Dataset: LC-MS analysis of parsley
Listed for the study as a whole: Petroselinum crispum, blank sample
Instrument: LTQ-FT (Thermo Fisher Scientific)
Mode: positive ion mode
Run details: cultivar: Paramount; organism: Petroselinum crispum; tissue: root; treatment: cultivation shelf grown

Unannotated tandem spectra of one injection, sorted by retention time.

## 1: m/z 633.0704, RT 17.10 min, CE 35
331.0237 73
425.9586 4
432.1984 4
440.1243 4
459.6819 67
503.0981 9
503.8760 100
568.1885 4
615.3574 5

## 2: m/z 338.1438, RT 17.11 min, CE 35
130.0154 100
208.9297 6
276.1313 13
292.1111 47
293.9768 9

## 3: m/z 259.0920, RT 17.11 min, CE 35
129.9392 100
130.8854 86
171.0516 4
242.2349 8

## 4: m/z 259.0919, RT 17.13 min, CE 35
129.9347 100

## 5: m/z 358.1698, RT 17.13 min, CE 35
114.8842 4
209.0054 12
257.7354 3
258.8267 38
295.0409 100
312.1198 11
313.9359 19
328.0313 4
340.2791 47
340.9745 35

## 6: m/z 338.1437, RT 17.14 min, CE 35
130.0011 100
209.0370 6
276.1262 8
291.9004 57
319.9586 6

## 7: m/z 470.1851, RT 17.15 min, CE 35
223.1259 23
335.3470 62
338.9992 23
358.2104 37
381.0367 21
452.9409 100

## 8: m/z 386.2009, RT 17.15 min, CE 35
115.0898 18
257.9887 20
262.8175 26
280.2526 18
324.2316 74
325.1425 20
339.9001 43
345.0737 40
368.2343 100
368.8977 24

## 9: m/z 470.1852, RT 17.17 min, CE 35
258.4765 67
382.1288 100
426.1615 54

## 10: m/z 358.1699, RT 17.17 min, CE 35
114.8613 4
209.0140 14
258.7730 30
294.2380 10
294.9842 100
312.1862 8
314.1516 10
340.2890 35
340.9727 40

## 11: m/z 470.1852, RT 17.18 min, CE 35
425.1477 83
426.9110 45
434.7397 55
452.8266 100

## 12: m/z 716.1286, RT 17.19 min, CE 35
211.7919 31
452.7062 100
544.1575 62
587.1003 87

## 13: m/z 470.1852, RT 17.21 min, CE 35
338.1703 100
433.1037 90
449.9487 38

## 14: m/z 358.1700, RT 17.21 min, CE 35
254.0734 8
259.0998 12
295.2878 9
306.8363 11
314.0676 29
324.0718 13
324.9398 93
341.3877 21
342.2725 42
343.0091 100

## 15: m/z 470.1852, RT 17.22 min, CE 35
312.9588 30
321.0948 40
399.0078 60
425.0114 100
435.0670 44
452.9984 73

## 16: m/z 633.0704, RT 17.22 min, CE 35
298.0575 21
331.3750 44
332.1369 31
411.2578 21
426.3674 19
460.2788 36
498.2365 39
504.7151 100
624.2752 19

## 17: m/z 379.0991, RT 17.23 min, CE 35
201.0074 36
219.0001 24
251.0304 28
252.1230 5
316.1144 7
318.9054 13
335.2749 9
337.0876 20
345.0268 18
362.9651 100

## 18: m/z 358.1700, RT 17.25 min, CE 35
180.8257 4
197.8037 4
254.0423 4
288.9582 11
294.1551 4
297.1232 5
314.0978 29
324.1727 5
324.9124 85
342.7025 100

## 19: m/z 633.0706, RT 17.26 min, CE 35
283.2713 51
330.8641 59
410.0389 34
456.7150 96
459.1641 44
460.8590 92
503.1995 100
504.9155 43

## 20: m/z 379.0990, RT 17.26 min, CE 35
200.9955 46
219.0218 48
251.1546 37
319.1917 14
335.2022 6
337.2181 11
345.2767 8
353.3085 7
362.3150 19
363.1061 100

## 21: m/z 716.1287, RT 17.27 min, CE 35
576.1205 67
582.1633 63
587.2256 100

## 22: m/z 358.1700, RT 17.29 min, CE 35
258.9105 5
289.0080 11
294.1779 5
297.0485 10
307.0983 8
314.1301 35
323.8094 5
324.8608 72
341.8472 22
342.8296 100

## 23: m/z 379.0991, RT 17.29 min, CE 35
200.9529 37
219.0673 44
251.0797 54
263.1524 6
304.9919 7
306.9531 15
319.1256 11
337.1591 41
346.2834 6
363.0658 100

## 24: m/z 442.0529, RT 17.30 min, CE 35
312.9964 100

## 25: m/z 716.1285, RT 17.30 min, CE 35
584.6008 100
668.1456 100

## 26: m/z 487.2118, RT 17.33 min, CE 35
146.8777 14
313.1150 67
353.2894 14
357.9919 100
400.9320 18
407.0811 27
469.1073 18

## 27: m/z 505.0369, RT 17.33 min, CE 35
376.0860 100

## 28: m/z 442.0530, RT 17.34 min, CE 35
313.0328 100

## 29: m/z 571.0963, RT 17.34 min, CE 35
313.1467 14
379.1741 5
442.0312 100
520.8240 3
553.2055 19

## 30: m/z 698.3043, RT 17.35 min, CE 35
498.2029 50
569.0635 100

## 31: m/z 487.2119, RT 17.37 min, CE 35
358.1792 100
383.0782 17
396.9312 9
441.0667 53

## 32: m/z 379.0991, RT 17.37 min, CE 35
216.2372 11
247.1888 14
291.2761 9
305.2212 100
308.0250 11
313.3846 16
317.0528 17
343.3096 10
360.0834 13
361.2029 97

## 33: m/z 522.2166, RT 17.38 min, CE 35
164.9663 18
182.0512 100
352.2744 8
393.2101 12

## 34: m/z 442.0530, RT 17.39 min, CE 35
313.1625 100

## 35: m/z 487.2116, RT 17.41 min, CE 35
313.1509 56
328.0389 33
357.8119 100
397.0821 58
443.2777 55

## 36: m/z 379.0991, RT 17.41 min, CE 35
112.0061 11
128.9893 8
247.1484 5
250.0536 21
305.1984 100
317.2595 10
332.3161 5
333.0921 4
335.0001 7
361.2169 67

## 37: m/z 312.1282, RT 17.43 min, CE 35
130.0190 8
147.0150 5
164.9783 8
183.0060 100
265.9616 5
270.9716 12
294.0615 4

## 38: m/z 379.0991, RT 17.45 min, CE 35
160.1555 5
181.0125 16
247.0471 17
249.9668 10
287.9373 6
305.2432 100
361.1773 79
370.9088 7

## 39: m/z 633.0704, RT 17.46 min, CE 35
331.0750 75
456.0969 4
459.1896 20
459.8207 58
480.1409 3
503.8472 100
571.7838 4
615.2255 4

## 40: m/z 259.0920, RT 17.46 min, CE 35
130.0078 95
130.9644 100
171.0320 4
242.1496 7

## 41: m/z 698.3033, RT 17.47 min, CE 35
437.0411 68
501.3582 79
505.9457 90
527.7181 100
679.9479 68

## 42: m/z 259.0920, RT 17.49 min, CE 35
129.9109 100

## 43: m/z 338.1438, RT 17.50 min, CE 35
129.9983 100
209.0042 4
275.9715 9
291.9602 67

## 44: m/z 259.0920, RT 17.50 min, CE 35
129.9801 100
130.9177 93
171.0465 3
242.0969 4

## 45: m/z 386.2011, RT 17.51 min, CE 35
161.0625 88
254.0377 62
256.9586 98
259.1220 53
295.0485 100
324.0712 49
340.1846 68
342.2761 73
367.3473 83
369.1264 88

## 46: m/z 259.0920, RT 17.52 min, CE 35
129.9459 100

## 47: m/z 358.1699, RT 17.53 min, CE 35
208.8056 13
258.7766 32
294.2526 15
294.9930 100
312.2536 5
314.0555 6
340.7514 74

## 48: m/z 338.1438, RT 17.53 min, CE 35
130.0072 100
208.9969 4
276.1599 10
292.0206 65
293.8436 3
319.8288 6

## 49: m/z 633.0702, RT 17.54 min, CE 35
331.0206 84
459.6626 55
503.8343 100
587.4252 4

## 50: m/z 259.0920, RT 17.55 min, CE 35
129.9684 92
130.9025 100
171.0101 3
242.0453 5

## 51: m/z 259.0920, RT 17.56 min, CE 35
129.9512 100

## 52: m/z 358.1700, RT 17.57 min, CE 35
178.8614 4
208.8557 11
258.7376 27
295.0386 100
312.0518 7
314.1056 7
340.2287 25
340.8508 42

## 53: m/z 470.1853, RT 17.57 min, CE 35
262.1017 17
262.8144 25
273.8893 24
342.2486 51
359.9620 24
367.3033 22
410.8969 33
425.3835 30
451.2723 28
453.0589 100

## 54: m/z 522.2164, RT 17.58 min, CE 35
148.0027 4
165.1057 9
166.0342 7
181.9894 100
183.0882 68
345.0217 9
364.1696 15
390.8486 13
394.0426 54
477.2343 4

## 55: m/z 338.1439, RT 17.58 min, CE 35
130.0141 100
162.8440 5
208.8450 6
276.1300 10
291.9398 56

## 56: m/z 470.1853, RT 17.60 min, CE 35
338.0164 100
452.0765 100

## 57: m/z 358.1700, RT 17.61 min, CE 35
114.9228 5
208.9127 16
258.8146 36
294.3556 23
295.0422 100
312.1673 3
314.0784 4

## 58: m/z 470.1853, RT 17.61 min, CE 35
225.8171 37
245.1367 83
258.8402 37
329.0759 43
338.2697 43
342.0543 55
368.0169 100
375.2013 40
425.3894 43
453.0890 70

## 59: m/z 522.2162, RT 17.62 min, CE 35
164.9971 11
182.0740 100
183.1264 9
395.0859 99

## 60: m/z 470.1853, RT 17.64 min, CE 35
262.1094 100
295.1350 74
317.0305 43
337.8901 100
360.2168 100
